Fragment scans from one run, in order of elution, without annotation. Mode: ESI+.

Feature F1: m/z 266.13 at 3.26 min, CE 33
231.09  1000

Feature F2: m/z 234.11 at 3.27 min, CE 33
217.11  1000

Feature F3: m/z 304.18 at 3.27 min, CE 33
199.08  180 / 285.08  26 /
286.84  1000

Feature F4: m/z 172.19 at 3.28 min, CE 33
89.04  33 / 152.96  52 /
154.19  113 / 155.02  1000

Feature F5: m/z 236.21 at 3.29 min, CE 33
158.92  1000 / 217.66  23 /
218.26  98 / 218.93  70

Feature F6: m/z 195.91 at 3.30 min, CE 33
163.13  144 / 163.98  1000 /
177.07  51 / 178.07  39 /
179.07  24 / 181.78  51

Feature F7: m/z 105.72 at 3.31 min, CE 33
59.97  21 / 72.96  83 /
77.02  13 / 86.86  28 /
87.96  57 / 88.98  117 /
90.08  8 / 105.98  1000

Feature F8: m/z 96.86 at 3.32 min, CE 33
69.10  8 / 96.89  1000

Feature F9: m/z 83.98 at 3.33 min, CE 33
83.90  1000

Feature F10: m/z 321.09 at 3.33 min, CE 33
182.02  1000 / 302.90  223

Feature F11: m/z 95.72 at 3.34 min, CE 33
94.98  620 / 96.00  1000

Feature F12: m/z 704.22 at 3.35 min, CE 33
492.24  24 / 524.33  453 /
542.19  66 / 654.49  56 /
685.59  67 / 686.28  1000

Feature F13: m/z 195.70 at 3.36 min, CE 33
163.05  206 / 163.98  1000 /
177.09  67 / 178.04  48 /
178.98  21 / 181.57  52

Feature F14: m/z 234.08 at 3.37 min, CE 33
217.15  1000

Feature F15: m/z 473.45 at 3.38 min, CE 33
163.03  1000 / 164.10  95 /
375.48  52 / 455.42  23

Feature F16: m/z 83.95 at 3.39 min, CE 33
55.02  1 / 83.86  1000

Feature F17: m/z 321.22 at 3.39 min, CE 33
164.15  32 / 182.04  1000 /
302.30  22 / 303.23  122

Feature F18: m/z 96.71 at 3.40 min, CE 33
95.95  893 / 96.97  1000

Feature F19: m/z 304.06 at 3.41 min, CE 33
110.92  24 / 199.05  218 /
285.15  35 / 286.28  173 /
286.94  1000

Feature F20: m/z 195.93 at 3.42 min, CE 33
163.11  144 / 163.94  1000 /
177.02  171 / 178.07  64 /
179.15  25 / 181.94  43

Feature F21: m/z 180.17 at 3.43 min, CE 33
131.92  88 / 132.96  404 /
134.04  460 / 134.97  79 /
146.98  22 / 148.00  34 /
151.07  26 / 160.95  63 /
162.18  144 / 163.07  1000

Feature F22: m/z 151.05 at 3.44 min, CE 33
122.21  43 / 122.92  1000 /
123.94  130 / 151.06  255

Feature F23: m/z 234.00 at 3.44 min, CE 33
151.07  173 / 215.13  21 /
217.10  1000

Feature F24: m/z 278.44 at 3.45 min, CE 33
148.96  943 / 204.89  1000 /
223.02  56 / 261.36  90

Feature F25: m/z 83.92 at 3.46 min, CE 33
83.09  47 / 83.84  1000

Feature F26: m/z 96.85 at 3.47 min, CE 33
69.03  6 / 96.81  1000

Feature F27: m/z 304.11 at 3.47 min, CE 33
199.10  168 / 271.49  29 /
285.19  49 / 286.83  1000

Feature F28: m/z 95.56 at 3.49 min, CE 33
94.99  638 / 96.02  1000

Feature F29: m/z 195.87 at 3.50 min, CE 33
163.11  192 / 163.85  1000 /
177.13  56 / 178.02  43 /
181.76  52

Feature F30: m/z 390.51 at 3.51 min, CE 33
313.32  1000 / 314.30  458 /
315.37  76 / 325.22  362 /
326.30  289 / 327.25  101 /
343.29  142 / 344.37  121 /
345.40  38 / 371.35  707 /
372.30  563 / 373.33  203

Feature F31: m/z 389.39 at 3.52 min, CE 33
312.34  59 / 313.34  1000 /
314.33  325 / 325.25  438 /
326.36  237 / 342.33  28 /
343.30  157 / 344.35  93 /
370.54  77 / 371.48  733 /
372.48  334

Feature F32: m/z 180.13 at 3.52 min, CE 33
122.97  23 / 132.04  108 /
132.96  558 / 134.04  585 /
135.03  121 / 148.07  45 /
151.12  36 / 160.87  81 /
161.97  109 / 163.04  1000 /
180.09  30

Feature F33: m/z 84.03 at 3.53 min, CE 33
82.97  48 / 83.90  1000

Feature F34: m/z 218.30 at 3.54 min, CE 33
69.86  48 / 87.86  179 /
101.94  167 / 106.00  186 /
174.13  46 / 200.28  1000 /
201.32  113

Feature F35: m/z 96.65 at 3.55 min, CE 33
95.87  1000 / 96.82  959

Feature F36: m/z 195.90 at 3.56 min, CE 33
163.16  173 / 164.01  1000 /
177.10  42 / 178.11  43 /
179.03  22 / 181.64  54

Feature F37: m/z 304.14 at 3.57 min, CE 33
199.09  179 / 285.47  36 /
286.82  1000

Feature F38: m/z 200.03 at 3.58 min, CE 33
111.03  33 / 181.96  1000

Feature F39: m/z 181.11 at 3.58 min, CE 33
132.06  26 / 133.02  542 /
133.98  1000 / 134.96  247 /
136.08  22 / 160.85  22 /
162.00  34

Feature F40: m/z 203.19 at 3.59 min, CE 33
156.20  27 / 159.00  1000 /
160.15  186 / 166.98  25 /
167.86  34 / 174.63  62 /
183.97  70 / 185.06  233 /
186.05  22

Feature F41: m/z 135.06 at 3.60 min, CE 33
88.87  18 / 134.94  1000

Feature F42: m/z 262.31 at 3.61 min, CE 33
200.12  1000 / 201.21  115 /
244.26  101

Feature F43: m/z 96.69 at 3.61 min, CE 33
74.00  9 / 96.98  1000

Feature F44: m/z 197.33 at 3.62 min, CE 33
163.11  101 / 164.03  136 /
165.18  94 / 166.17  27 /
178.10  46 / 179.92  1000 /
181.16  546

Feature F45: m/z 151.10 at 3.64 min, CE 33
122.03  164 / 123.00  1000 /
124.03  129 / 132.07  32 /
132.99  40 / 151.01  328

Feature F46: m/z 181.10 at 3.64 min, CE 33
132.13  98 / 133.08  697 /
134.04  1000 / 134.98  203 /
160.97  24 / 162.05  33 /
163.00  52

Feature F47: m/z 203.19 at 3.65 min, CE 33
155.99  106 / 157.05  27 /
158.24  21 / 159.06  60 /
166.91  72 / 168.05  97 /
170.91  63 / 175.07  34 /
184.15  225 / 185.03  1000 /
186.13  63

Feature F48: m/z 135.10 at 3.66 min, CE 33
88.92  162 / 107.00  6 /
117.02  5 / 135.11  1000

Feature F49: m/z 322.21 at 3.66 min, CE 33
305.20  1000

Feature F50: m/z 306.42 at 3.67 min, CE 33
154.97  30 / 173.13  23 /
217.27  32 / 244.19  1000 /
245.20  153 / 287.28  31 /
287.99  61 / 289.09  31

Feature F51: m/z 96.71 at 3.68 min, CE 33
95.85  1000 / 96.98  938

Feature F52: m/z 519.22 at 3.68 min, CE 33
163.11  64 / 217.14  51 /
281.32  40 / 291.21  55 /
307.07  30 / 321.38  126 /
323.30  442 / 327.19  180 /
339.00  287 / 341.21  1000 /
357.18  592 / 436.40  67 /
462.60  46 / 483.28  20 /
487.40  73 / 500.61  22 /
501.30  86

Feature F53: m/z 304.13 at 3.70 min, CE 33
110.97  21 / 199.08  169 /
285.45  49 / 286.85  1000

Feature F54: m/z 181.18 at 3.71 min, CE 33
132.04  65 / 132.99  669 /
133.95  1000 / 134.99  298 /
136.10  31 / 149.04  25 /
160.85  27 / 161.97  36 /
162.96  116 / 163.99  23

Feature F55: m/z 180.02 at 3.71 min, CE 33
131.99  237 / 133.02  1000 /
133.91  686 / 135.04  126 /
148.06  29 / 151.11  51 /
161.08  79 / 162.14  113 /
163.13  485 / 180.10  21

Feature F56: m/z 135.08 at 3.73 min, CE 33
88.10  8 / 88.98  326 /
102.11  12 / 102.98  10 /
107.02  22 / 115.99  10 /
117.01  14 / 135.01  1000

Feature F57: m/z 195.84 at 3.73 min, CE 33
133.98  23 / 163.12  317 /
163.84  1000 / 177.06  77 /
177.99  56 / 178.99  35 /
181.70  58

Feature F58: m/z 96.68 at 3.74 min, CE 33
95.75  985 / 96.93  1000

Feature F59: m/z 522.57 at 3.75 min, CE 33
164.08  30 / 192.04  166 /
193.16  61 / 226.21  25 /
227.32  56 / 255.22  23 /
311.39  28 / 313.37  38 /
324.36  32 / 325.35  36 /
328.29  130 / 329.23  1000 /
330.28  209 / 331.24  57 /
457.58  31 / 458.40  29 /
459.42  20 / 502.45  25 /
503.61  243 / 504.47  419 /
505.44  199

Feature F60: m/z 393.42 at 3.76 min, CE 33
148.99  1000 / 149.93  464 /
166.86  294 / 167.97  101 /
185.07  201 / 201.11  114 /
203.15  229 / 231.25  213 /
243.14  209 / 260.47  182 /
261.09  575 / 261.93  236 /
273.27  241 / 279.10  231 /
280.04  403 / 357.29  170 /
360.35  117 / 361.40  109 /
374.30  210 / 375.47  215 /
376.39  234 / 384.38  306

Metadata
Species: Nicotiana tabacum
Method: LC-MS positive ion mode, Thermo LTQ
Material: leaf
Strain: White Burley
Title: M-CMV infected Nicotiana tabacum
Accession: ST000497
